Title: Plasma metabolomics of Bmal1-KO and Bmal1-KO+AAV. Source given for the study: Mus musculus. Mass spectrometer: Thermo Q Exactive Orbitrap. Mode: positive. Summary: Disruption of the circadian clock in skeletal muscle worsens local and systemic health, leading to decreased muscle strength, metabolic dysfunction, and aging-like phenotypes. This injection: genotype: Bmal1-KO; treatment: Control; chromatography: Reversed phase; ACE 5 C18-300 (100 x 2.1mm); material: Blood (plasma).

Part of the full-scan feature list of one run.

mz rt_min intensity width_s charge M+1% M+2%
415.210 12.89 3.3e5 3 1 26 -
453.166 12.90 1.8e5 3 1 28 14
81.521 12.90 4.3e5 2 - - -
437.192 12.90 2.6e5 3 1 31 -
432.237 12.90 2.5e5 3 1 26 -
81.521 12.92 4.6e5 1 - - -
213.184 12.93 5.2e5 5 1 13 -
197.153 12.93 7.7e5 4 1 13 -
266.638 12.95 2.7e5 5 2 26 -
516.305 12.96 9.7e5 6 1 27 -
81.521 12.96 4.4e5 3 - - -
566.323 12.96 2.0e5 3 1 31 10
193.122 12.97 1.3e5 3 - - -
230.247 12.98 7.2e5 4 1 15 -
183.174 12.98 5.4e5 4 1 12 -
81.521 12.98 4.0e5 1 - - -
500.274 13.00 1.6e5 3 1 27 -
258.623 13.00 1.2e5 3 2 30 -
227.200 13.00 4.3e5 3 1 12 -
244.154 13.01 2.0e5 3 1 12 -
338.290 13.01 1.8e5 3 1 22 -
249.109 13.02 4.8e5 3 1 13 -
321.262 13.02 1.2e5 3 1 18 -
83.086 13.02 1.7e5 4 - - -
247.166 13.02 1.2e5 99 - - -
524.274 13.03 2.2e5 3 1 31 -
482.323 13.03 1.5e5 3 1 28 -
251.163 13.03 1.4e5 3 1 15 -
270.623 13.03 1.8e5 3 2 26 -
81.521 13.04 3.6e5 2 - - -
277.237 13.04 2.9e5 3 1 16 -
548.274 13.04 2.4e5 3 1 28 -
294.263 13.04 2.2e5 3 1 19 -
282.623 13.04 1.9e5 3 2 26 -
109.522 13.06 1.2e5 98 - - -
125.071 13.07 1.6e5 90 - - -
265.179 13.08 1.2e5 3 1 18 -
81.521 13.08 4.6e5 4 - - -
287.221 13.08 1.8e5 3 1 17 -
299.257 13.09 1.5e5 3 1 20 -
166.098 13.09 1.6e5 3 - - -
255.193 13.09 1.4e5 3 1 15 -
185.153 13.10 9.9e5 6 1 13 -
167.143 13.10 4.6e5 4 1 11 -
233.210 13.10 3.1e5 3 1 15 -
610.306 13.10 1.1e5 1 1 32 -
558.294 13.11 3.0e5 2 1 31 12
81.521 13.12 2.8e5 2 - - -
271.657 13.12 4.8e5 3 - - -
184.073 13.12 1.1e6 3 1 6 -
539.310 13.12 1.5e5 2 2 68 -
287.632 13.13 3.1e5 3 2 28 -
288.633 13.13 1.5e5 3 2 59 -
272.159 13.13 2.3e5 3 2 57 -
520.026 13.13 1.1e5 2 - - -
303.646 13.14 3.1e5 3 2 30 -
184.063 13.14 1.9e5 4 - - -
283.657 13.14 1.9e5 3 2 36 -
291.646 13.14 5.3e5 3 2 39 -
567.323 13.14 2.8e5 6 - - -
125.000 13.14 1.3e5 3 - - -
997.624 13.15 1.6e5 3 1 48 18
258.623 13.16 2.3e5 3 2 38 -
282.623 13.16 2.1e5 3 2 25 -
79.018 13.16 1.2e5 5 - - -
270.623 13.16 2.3e5 3 2 34 -
250.118 13.17 7.8e5 3 1 15 -
548.273 13.17 1.6e5 3 - - -
566.320 13.17 9.0e5 6 - - -
259.190 13.17 4.0e5 3 - - -
500.273 13.17 2.6e5 3 1 31 -
524.274 13.17 2.5e5 3 1 29 -
81.521 13.18 3.6e5 4 - - -
84.081 13.18 2.8e5 4 1 7 -
257.210 13.21 1.2e5 3 - - -
140.068 13.22 8.1e5 3 1 5 -
156.042 13.22 1.4e5 3 - - -
81.521 13.22 3.7e5 4 - - -
179.106 13.22 1.9e5 3 - - -
209.153 13.23 2.3e5 3 1 18 -
606.294 13.23 1.8e5 2 1 33 14
211.169 13.24 1.7e5 7 - - -
582.293 13.24 1.1e5 2 - - -
303.646 13.24 8.9e5 2 2 31 -
311.632 13.24 1.5e5 2 2 30 -
295.657 13.24 2.1e5 3 2 53 -
111.541 13.25 1.2e5 3 - - -
563.312 13.25 1.7e5 2 2 58 -
528.307 13.25 1.7e5 2 - - -
291.646 13.25 9.5e5 4 2 31 -
84.081 13.25 3.0e5 39 - - -
283.657 13.25 2.2e5 4 2 55 -
299.632 13.26 1.9e5 2 2 44 -
300.633 13.26 1.2e5 2 2 53 -
551.311 13.27 1.9e5 4 2 82 -
239.127 13.27 1.9e5 3 - - -
184.073 13.27 2.3e5 4 - - -
289.132 13.27 1.9e5 4 - - -
271.657 13.28 6.7e5 5 2 44 -
287.632 13.28 5.8e5 5 - - -
531.321 13.28 2.0e5 2 2 66 -
288.651 13.28 1.3e5 3 2 38 -
547.299 13.28 1.1e5 3 1 56 -
84.064 13.28 4.0e5 6 - - -
502.335 13.28 2.4e5 2 - - -
524.348 13.28 1.9e5 3 - - -
539.310 13.29 4.4e5 4 2 56 -
288.633 13.29 2.6e5 5 - - -
288.134 13.29 1.8e5 4 - - -
289.631 13.29 1.2e5 5 - - -
272.657 13.29 1.7e5 3 - - -
559.299 13.29 1.1e5 8 - - -
287.128 13.29 1.3e5 3 - - -
431.315 13.30 2.8e5 3 - - -
280.649 13.30 1.6e5 4 - - -
81.521 13.31 2.4e5 1 - - -
79.018 13.33 1.3e5 4 - - -
269.258 13.33 4.3e5 5 - - -
558.294 13.34 3.2e5 4 - - -
197.153 13.34 3.1e5 8 1 13 -
253.179 13.35 2.4e5 5 1 21 -
504.307 13.35 1.9e5 3 1 37 -
81.521 13.36 3.2e5 4 - - -
570.353 13.37 4.1e5 3 1 35 8
528.307 13.37 1.8e5 3 1 32 -
454.292 13.38 4.3e5 3 1 23 4
370.294 13.39 2.2e5 3 1 24 -
258.278 13.39 2.2e5 3 1 17 -
122.547 13.41 4.2e5 22 - - -
81.521 13.41 3.8e5 3 - - -
95.044 13.41 1.9e5 25 - - -
193.122 13.41 1.4e5 4 1 14 -
125.986 13.41 2.4e5 23 - - -
151.035 13.41 1.8e5 23 1 13 -
259.190 13.42 6.2e5 3 1 14 -
129.055 13.42 4.8e5 3 1 6 -
147.065 13.42 4.4e5 3 1 8 -
111.044 13.42 2.5e5 3 1 8 -
281.172 13.42 1.5e5 3 1 14 -
241.179 13.42 1.2e5 4 - - -
508.339 13.43 5.6e5 5 1 30 5
267.171 13.43 4.9e5 3 1 14 6
101.060 13.43 2.8e5 27 1 8 -
211.109 13.43 1.7e5 3 - - -
98.984 13.43 1.2e5 3 - - -
269.258 13.44 5.4e5 4 1 17 -
102.536 13.44 2.6e5 23 - - -
124.087 13.45 6.5e5 16 - - -
156.042 13.45 2.3e5 10 - - -
125.071 13.45 1.6e5 23 - - -
99.512 13.45 1.3e5 27 - - -
81.521 13.45 4.0e5 3 - - -
94.546 13.45 1.5e5 25 - - -
167.012 13.46 3.7e5 22 - - -
506.359 13.48 1.1e5 4 1 33 -
568.336 13.48 6.0e5 4 1 33 -
119.090 13.48 1.9e5 23 - - -
592.336 13.48 1.8e5 3 1 38 -
292.654 13.49 1.1e5 3 2 33 -
570.354 13.49 9.9e5 3 1 34 7
528.307 13.49 1.7e5 3 1 29 -
504.307 13.50 2.8e5 3 1 30 -
200.200 13.51 2.0e5 4 - - -
143.143 13.51 1.2e5 8 - - -
227.200 13.52 3.3e5 17 1 13 -
121.028 13.53 1.3e5 3 - - -
178.567 13.53 1.2e5 3 2 37 -
149.059 13.54 3.0e5 3 1 9 -
123.080 13.54 1.4e5 23 - - -
288.159 13.54 3.8e5 4 2 32 -
991.670 13.55 2.3e5 3 1 53 16
184.073 13.55 5.0e5 4 1 6 -
534.294 13.55 2.8e5 4 1 28 14
280.171 13.55 2.1e5 4 2 42 -
267.646 13.56 2.7e5 3 2 28 -
296.145 13.56 1.6e5 4 - - -
476.274 13.57 1.8e5 3 1 27 -
480.307 13.59 7.5e5 3 1 26 5
81.521 13.60 2.8e5 2 - - -
780.549 13.60 1.2e5 21 - - -
247.226 13.61 1.6e5 3 1 16 -
528.307 13.61 2.2e5 3 1 26 -
269.209 13.61 1.3e5 4 1 17 -
570.353 13.61 6.0e5 3 1 34 7
107.070 13.61 1.2e5 5 - - -
584.309 13.62 1.2e5 4 1 39 -
195.174 13.62 1.1e5 9 - - -
211.169 13.63 3.2e5 5 1 13 -
292.654 13.63 2.6e5 4 2 30 -
300.289 13.63 1.3e5 3 1 22 -
352.305 13.63 1.5e5 3 - - -
81.521 13.64 2.9e5 2 - - -
182.985 13.64 1.6e5 23 - - -
279.231 13.65 4.8e5 3 1 23 -
808.580 13.65 1.6e5 21 - - -
110.522 13.65 1.3e5 23 - - -
149.023 13.67 6.0e5 3 - - -
279.158 13.67 3.8e5 4 1 17 -
167.033 13.67 3.0e5 3 1 10 -
124.087 13.67 6.7e5 6 - - -
